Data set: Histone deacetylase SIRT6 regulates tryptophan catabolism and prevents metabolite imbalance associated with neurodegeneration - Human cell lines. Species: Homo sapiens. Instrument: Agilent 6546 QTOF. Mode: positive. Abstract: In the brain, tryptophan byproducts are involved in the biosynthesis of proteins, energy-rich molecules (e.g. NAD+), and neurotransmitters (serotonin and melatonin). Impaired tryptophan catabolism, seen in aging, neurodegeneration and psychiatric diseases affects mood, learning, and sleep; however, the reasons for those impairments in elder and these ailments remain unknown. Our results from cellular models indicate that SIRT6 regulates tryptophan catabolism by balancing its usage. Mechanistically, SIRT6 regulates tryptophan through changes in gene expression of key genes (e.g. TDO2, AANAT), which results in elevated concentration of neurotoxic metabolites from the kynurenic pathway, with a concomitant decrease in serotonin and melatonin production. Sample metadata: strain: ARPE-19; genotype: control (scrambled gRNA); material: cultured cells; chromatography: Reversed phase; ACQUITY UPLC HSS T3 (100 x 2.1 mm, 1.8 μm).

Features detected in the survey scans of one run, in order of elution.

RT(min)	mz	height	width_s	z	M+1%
9.14	991.295	9.1e4	9	1	54
9.14	991.353	7.5e4	10	1	65
9.14	991.410	6.4e4	9	1	76
9.14	884.896	6.1e4	9	1	57
9.14	884.949	5.0e4	9	1	69
9.14	933.444	4.9e4	9	-	-
9.14	884.422	3.2e4	8	-	-
9.14	840.552	3.1e4	10	-	-
9.14	937.163	2.8e4	6	-	-
9.14	840.351	2.7e4	6	-	-
9.14	993.936	2.7e4	8	1	71
9.14	937.441	2.5e4	6	-	-
9.14	988.172	2.5e4	9	-	-
9.14	894.201	2.4e4	15	1	78
9.14	987.644	2.2e4	10	-	-
9.14	987.588	2.0e4	29	-	-
9.14	992.997	2.0e4	11	-	-
9.14	987.352	1.9e4	30	-	-
9.14	932.768	1.7e4	6	-	-
9.14	995.231	1.7e4	6	-	-
9.14	938.219	1.7e4	5	3	102
9.16	992.760	2.9e4	11	-	-
9.16	929.889	2.1e4	16	-	-
9.16	832.677	1.8e4	8	-	-
9.18	197.115	1.0e5	6	-	-
9.18	307.111	8.1e4	5	-	-
9.18	329.092	6.3e4	5	-	-
9.18	175.133	3.8e4	5	-	-
9.18	930.009	2.6e4	15	-	-
9.18	885.466	2.4e4	23	-	-
9.18	894.278	2.3e4	14	-	-
9.18	968.590	2.2e4	8	-	-
9.18	930.049	2.2e4	16	-	-
9.18	894.164	2.0e4	16	-	-
9.18	832.760	2.0e4	14	-	-
9.18	930.088	1.8e4	10	-	-
9.18	894.083	1.7e4	14	-	-
9.20	318.300	3.3e4	9	-	-
9.20	885.599	2.6e4	19	-	-
9.20	894.353	2.4e4	8	-	-
9.20	805.274	2.3e4	25	-	-
9.20	929.968	2.3e4	14	-	-
9.20	805.687	2.2e4	44	-	-
9.20	830.582	1.9e4	10	-	-
9.20	861.121	1.9e4	15	-	-
9.20	894.316	1.9e4	14	-	-
9.22	269.136	4.2e4	5	-	-
9.22	885.633	3.2e4	25	-	-
9.22	885.532	3.2e4	20	-	-
9.22	916.068	3.1e4	24	-	-
9.22	991.435	2.8e4	25	-	-
9.22	857.097	2.7e4	25	-	-
9.22	968.674	2.6e4	16	-	-
9.22	830.506	2.5e4	25	-	-
9.22	968.759	2.5e4	16	-	-
9.22	983.886	2.4e4	18	-	-
9.22	968.716	2.3e4	13	-	-
9.22	895.122	2.2e4	38	-	-
9.22	929.929	2.2e4	19	-	-
9.22	968.633	2.2e4	26	-	-
9.22	861.157	2.2e4	15	-	-
9.22	861.083	2.1e4	13	-	-
9.22	861.232	2.0e4	13	-	-
9.22	830.541	2.0e4	11	-	-
9.22	861.046	1.9e4	6	-	-
9.22	915.965	1.9e4	24	-	-
9.22	894.124	1.7e4	13	-	-
9.22	781.412	1.7e4	21	-	-
9.25	830.315	3.2e4	18	-	-
9.25	830.437	3.0e4	23	-	-
9.25	916.103	3.0e4	24	-	-
9.25	948.784	2.9e4	28	-	-
9.25	948.855	2.4e4	34	-	-
9.25	885.499	2.3e4	29	-	-
9.25	894.239	2.3e4	14	-	-
9.25	861.195	2.2e4	15	-	-
9.25	916.000	2.2e4	30	-	-
9.25	856.935	2.1e4	20	-	-
9.25	830.187	2.1e4	26	1	69
9.25	968.550	2.1e4	14	-	-
9.25	781.500	2.1e4	23	-	-
9.25	930.129	1.9e4	10	-	-
9.25	805.061	1.9e4	28	-	-
9.25	885.432	1.8e4	14	3	111
9.25	838.236	1.7e4	19	-	-
9.27	830.341	3.7e4	24	-	-
9.27	830.405	3.2e4	20	-	-
9.27	830.252	2.9e4	24	-	-
9.27	885.700	2.7e4	13	-	-
9.27	830.220	2.6e4	18	-	-
9.27	948.821	2.5e4	25	-	-
9.27	805.152	2.5e4	26	-	-
9.27	781.589	2.1e4	20	-	-
9.27	983.999	2.0e4	29	-	-
9.27	948.675	1.9e4	35	-	-
9.27	759.144	1.9e4	14	-	-
9.27	781.647	1.9e4	8	-	-
9.27	863.059	1.8e4	38	-	-
9.27	968.799	1.8e4	14	-	-
9.29	186.221	8.2e4	8	-	-
9.29	300.216	7.1e4	5	-	-
9.29	857.066	3.2e4	23	-	-
9.29	830.374	3.1e4	21	-	-
9.29	805.243	3.1e4	19	-	-
9.29	805.213	2.7e4	25	-	-
9.29	916.033	2.4e4	25	-	-
9.29	916.204	2.4e4	15	-	-
9.29	805.092	2.3e4	20	-	-
9.29	781.559	2.1e4	26	-	-
9.29	983.924	2.1e4	30	-	-
9.29	805.304	2.1e4	25	-	-
9.29	845.297	2.1e4	45	-	-
9.29	805.335	2.0e4	15	-	-
9.29	948.963	1.8e4	19	2	75
9.29	885.797	1.8e4	34	-	-
9.29	806.033	1.7e4	35	-	-
9.31	259.047	6.9e4	5	-	-
9.31	830.471	3.0e4	18	-	-
9.31	805.183	2.8e4	24	-	-
9.31	916.172	2.7e4	20	-	-
9.31	885.667	2.7e4	24	-	-
9.31	781.472	2.5e4	20	-	-
9.31	991.371	2.5e4	34	-	-
9.31	805.961	2.3e4	15	-	-
9.31	895.048	2.3e4	36	-	-
9.31	805.121	2.2e4	33	-	-
9.31	983.961	2.2e4	31	-	-
9.31	838.115	2.1e4	23	-	-
9.31	948.927	2.1e4	23	-	-
9.31	759.229	2.1e4	15	-	-
9.31	916.242	2.1e4	28	-	-
9.31	983.776	2.0e4	18	-	-
9.31	781.617	1.8e4	29	-	-
9.33	857.001	3.2e4	20	-	-
9.33	830.283	3.0e4	20	-	-
9.33	885.569	2.6e4	33	-	-
9.33	857.162	2.5e4	24	-	-
9.33	857.195	2.5e4	20	-	-
9.33	983.849	2.4e4	25	-	-
9.33	948.892	2.2e4	35	-	-
9.33	948.712	2.1e4	31	-	-
9.33	866.035	2.0e4	53	-	-
9.33	951.992	1.8e4	30	-	-
9.35	916.137	2.8e4	20	-	-
9.35	857.032	2.7e4	28	-	-
9.35	856.967	2.4e4	24	-	-
9.35	781.530	2.3e4	20	-	-
9.35	759.173	2.1e4	19	-	-
9.35	916.278	1.8e4	20	-	-
9.35	831.033	1.8e4	10	-	-
9.35	873.339	1.8e4	15	-	-
9.37	478.107	1.4e5	6	-	-
9.37	857.130	2.6e4	21	-	-
9.37	983.811	2.1e4	24	-	-
9.37	984.037	1.8e4	28	-	-
9.39	781.443	2.1e4	28	-	-
9.39	759.259	2.0e4	13	-	-
9.39	948.643	1.8e4	34	1	79
9.41	205.060	1.5e5	5	-	-
9.41	273.167	1.3e5	5	-	-
9.41	183.078	1.0e5	5	-	-
9.41	948.749	2.3e4	35	-	-
9.45	179.104	5.5e4	5	-	-
9.45	845.081	1.7e4	56	-	-
9.47	288.216	1.2e5	5	-	-
9.47	297.167	3.4e4	5	-	-
9.50	185.116	9.4e4	6	-	-
9.50	325.121	7.6e4	4	-	-
9.50	347.103	6.6e4	5	-	-
9.50	167.106	4.2e4	5	-	-
9.52	317.193	8.8e4	5	-	-
9.52	873.866	1.7e4	21	-	-
9.54	130.122	9.0e4	5	-	-
9.56	171.138	1.4e5	5	-	-
9.56	193.120	1.0e5	5	-	-
9.58	830.314	1.8e4	33	-	-
9.62	869.462	1.7e4	59	-	-
9.64	161.096	1.4e5	5	-	-
9.64	179.106	4.7e4	5	-	-
9.64	284.056	2.8e4	9	-	-
9.64	991.438	1.9e4	43	-	-
9.66	988.409	1.9e4	39	-	-
9.70	328.193	1.4e5	8	1	23
9.70	262.074	2.1e4	6	-	-
9.73	385.146	2.8e4	5	-	-
9.77	360.274	4.1e4	5	-	-
9.83	252.157	8.4e4	5	-	-
9.83	230.175	6.7e4	5	-	-
9.83	171.138	1.7e4	5	-	-
9.85	335.105	3.4e4	6	-	-
9.89	144.138	1.5e5	5	-	-
9.89	178.086	1.1e5	5	-	-
9.89	279.204	3.8e4	5	-	-
9.89	329.092	2.2e4	11	-	-
9.91	202.216	6.0e4	4	-	-
9.91	307.110	3.7e4	9	-	-
9.93	358.258	2.6e4	10	-	-
9.93	941.430	1.9e4	24	-	-
9.96	572.142	8.2e4	6	-	-
9.96	545.205	5.8e4	5	-	-
